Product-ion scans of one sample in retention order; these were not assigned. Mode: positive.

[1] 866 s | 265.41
80.869:7.0 / 94.934:11.5 / 108.874:7.7 / 120.882:7.3 / 122.995:6.1 / 134.949:9.0 / 148.970:8.8 / 151.039:6.7 / 163.111:7.9 / 181.042:6.6 / 184.074:4.6 / 219.034:5.4 / 221.028:11.0 / 222.106:4.7 / 223.010:5.4 / 223.909:9.7 / 235.139:7.4 / 235.987:9.1 / 237.095:9.3 / 238.032:4.9 / 238.986:5.1 / 241.904:5.3 / 243.987:4.7 / 244.969:5.0 / 246.065:8.1 / 246.997:100.0 / 248.034:28.0 / 248.940:40.5 / 249.990:13.8 / 250.941:18.7 / 251.979:5.5 / 252.973:6.5 / 254.898:4.7 / 256.058:15.7 / 256.835:13.8 / 261.137:6.0

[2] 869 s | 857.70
607.525:3.1 / 661.476:100.0 / 662.481:42.5 / 673.456:17.2 / 674.528:7.5 / 675.570:4.0 / 797.587:4.8 / 811.268:5.9 / 812.312:2.7 / 824.568:3.9 / 825.534:22.8 / 826.565:15.1 / 827.673:7.0 / 828.707:3.0 / 829.658:2.1 / 833.237:3.3 / 834.124:6.2 / 834.969:2.8 / 835.657:3.4 / 837.030:2.0 / 837.965:6.0 / 838.595:8.3 / 839.532:18.2 / 840.654:10.8 / 841.609:2.7 / 842.548:12.9 / 843.511:3.8 / 844.205:2.2

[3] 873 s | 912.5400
579.494:45.7 / 588.159:29.2 / 660.155:35.9 / 660.729:23.1 / 669.164:35.6 / 669.723:24.2 / 741.233:36.0 / 741.840:22.6 / 749.246:21.3 / 750.146:83.6 / 751.031:59.7 / 822.235:36.4 / 822.747:42.5 / 823.400:22.1 / 830.203:42.0 / 831.218:91.4 / 832.114:55.3 / 851.607:31.0 / 865.066:21.0 / 865.903:20.7 / 866.854:52.2 / 881.030:36.8 / 881.644:23.0 / 882.289:49.5 / 883.095:25.7 / 884.934:20.5 / 888.528:53.7 / 889.395:26.0 / 890.651:21.0 / 892.852:99.5 / 893.621:77.3 / 894.351:100.0 / 895.187:50.6 / 895.838:30.1 / 896.713:32.3 / 898.959:21.4

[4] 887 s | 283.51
92.928:11.5 / 94.956:32.5 / 96.919:20.8 / 106.968:12.2 / 108.998:18.1 / 110.959:11.8 / 120.969:20.3 / 122.989:11.3 / 124.987:6.4 / 134.927:22.0 / 137.012:6.3 / 139.005:7.2 / 149.053:13.9 / 163.074:8.8 / 177.161:5.1 / 180.987:5.5 / 219.182:12.0 / 223.015:6.5 / 227.148:5.9 / 237.149:8.7 / 238.155:3.9 / 239.013:6.2 / 240.086:6.2 / 240.977:8.2 / 253.000:9.2 / 253.899:4.0 / 254.999:8.5 / 256.002:6.8 / 263.009:7.8 / 264.879:100.0 / 266.002:23.3 / 266.942:55.7 / 268.040:12.7 / 268.957:8.0 / 273.917:11.3 / 275.061:8.0

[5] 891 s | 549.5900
219.221:19.3 / 237.199:90.0 / 239.054:41.1 / 293.232:20.2 / 311.081:9.3 / 313.336:18.5 / 386.189:8.1 / 387.080:16.8 / 429.009:8.3 / 437.281:10.7 / 451.972:11.2 / 467.132:8.4 / 468.175:11.5 / 475.447:12.0 / 488.525:17.5 / 489.226:11.1 / 494.268:10.0 / 503.110:13.7 / 504.200:12.3 / 504.856:16.7 / 510.054:12.3 / 518.062:22.4 / 519.011:23.3 / 520.190:13.0 / 522.222:11.9 / 522.819:9.4 / 528.451:10.7 / 529.087:11.9 / 529.597:25.1 / 530.520:100.0 / 531.267:45.5 / 531.997:80.6 / 532.938:11.6 / 539.308:34.0 / 540.357:31.5 / 541.191:8.2

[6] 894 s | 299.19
231.129:3.2 / 239.044:3.6 / 243.185:3.9 / 254.987:3.1 / 257.054:3.3 / 270.089:3.3 / 271.102:13.6 / 280.098:12.6 / 280.966:100.0 / 282.117:14.2 / 283.106:3.9 / 289.786:8.0 / 290.813:2.0

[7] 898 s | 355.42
223.038:4.4 / 259.096:4.7 / 264.949:7.2 / 266.933:55.0 / 268.021:13.2 / 272.077:4.8 / 272.980:24.2 / 273.932:46.9 / 274.746:15.9 / 281.222:5.4 / 282.996:16.9 / 284.943:50.9 / 285.941:8.9 / 295.113:12.1 / 296.128:14.4 / 299.134:3.9 / 304.058:6.0 / 304.813:5.0 / 310.089:9.0 / 311.191:9.4 / 312.247:5.0 / 313.127:9.3 / 319.042:5.3 / 325.048:8.3 / 325.921:17.2 / 327.039:12.2 / 333.951:5.5 / 336.204:11.7 / 336.998:100.0 / 337.988:47.2 / 338.990:17.8 / 339.938:10.9 / 340.713:10.4 / 345.012:8.1 / 345.860:34.8 / 346.913:26.7

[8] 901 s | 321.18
118.956:2.7 / 223.137:2.9 / 239.960:2.7 / 251.141:3.6 / 260.999:100.0 / 262.032:11.4 / 262.991:5.9 / 275.046:7.9 / 275.955:2.5 / 277.074:6.8 / 278.847:31.5 / 280.131:2.9 / 290.048:2.7 / 291.115:9.6 / 292.021:13.0 / 292.954:4.8 / 294.184:4.4 / 297.137:2.9 / 299.843:6.5 / 302.105:23.2 / 303.053:80.6 / 304.114:19.1 / 311.139:2.6 / 311.995:22.4 / 312.993:10.3

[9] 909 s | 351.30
114.985:39.6 / 115.929:10.7 / 169.982:4.3 / 237.127:5.2 / 254.253:6.3 / 277.184:2.8 / 280.294:6.6 / 291.039:4.6 / 304.182:2.3 / 305.194:4.3 / 306.205:27.4 / 307.259:4.6 / 308.111:5.0 / 309.206:13.5 / 310.193:3.3 / 321.231:3.3 / 322.218:5.6 / 323.027:6.9 / 329.007:2.6 / 332.173:21.7 / 333.128:100.0 / 334.179:36.4 / 335.270:3.5 / 337.296:2.9 / 342.042:4.4 / 343.248:2.4

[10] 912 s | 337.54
108.966:9.4 / 120.983:10.4 / 122.981:13.4 / 132.979:9.6 / 135.023:15.8 / 137.082:8.7 / 147.021:7.8 / 149.049:13.1 / 161.073:11.2 / 163.131:15.7 / 165.048:7.9 / 175.138:12.5 / 184.987:9.8 / 189.141:8.7 / 199.073:8.0 / 200.997:9.1 / 225.029:8.9 / 239.032:10.2 / 245.193:30.3 / 250.182:21.0 / 263.252:37.5 / 265.144:11.8 / 267.185:19.8 / 268.202:8.0 / 269.134:8.0 / 277.170:10.2 / 281.127:8.8 / 294.181:10.3 / 296.065:10.2 / 303.302:32.0 / 309.092:9.9 / 314.890:8.1 / 319.082:100.0 / 320.184:33.4 / 321.157:89.1 / 331.202:8.5

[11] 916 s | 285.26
92.938:2.8 / 94.984:9.5 / 95.964:4.7 / 96.980:6.1 / 97.979:3.3 / 107.001:3.1 / 108.986:6.2 / 110.045:2.9 / 110.937:4.8 / 120.947:3.2 / 122.039:4.0 / 123.043:4.3 / 124.010:2.4 / 125.004:2.2 / 135.018:4.5 / 136.015:5.7 / 137.028:2.4 / 149.059:3.3 / 150.098:3.9 / 211.132:5.9 / 220.235:4.1 / 229.143:7.0 / 238.186:3.7 / 240.143:3.8 / 241.067:4.1 / 242.094:2.4 / 243.071:4.3 / 243.880:6.3 / 257.033:2.9 / 261.885:2.7 / 262.900:3.4 / 266.141:8.0 / 267.013:17.6 / 268.161:26.3 / 268.936:100.0 / 270.016:5.3

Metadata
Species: Pseudomonas brenneri
Acquired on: LTQ FT
Sample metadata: material: microbial culture; method: flow-probe liquid microjunction sampling, LTQ FT, MS1
Title: 40 Microbial Strains Worldwide Real-Time Metabolomics Using Flow-Probe Raw Thermo Files
MassIVE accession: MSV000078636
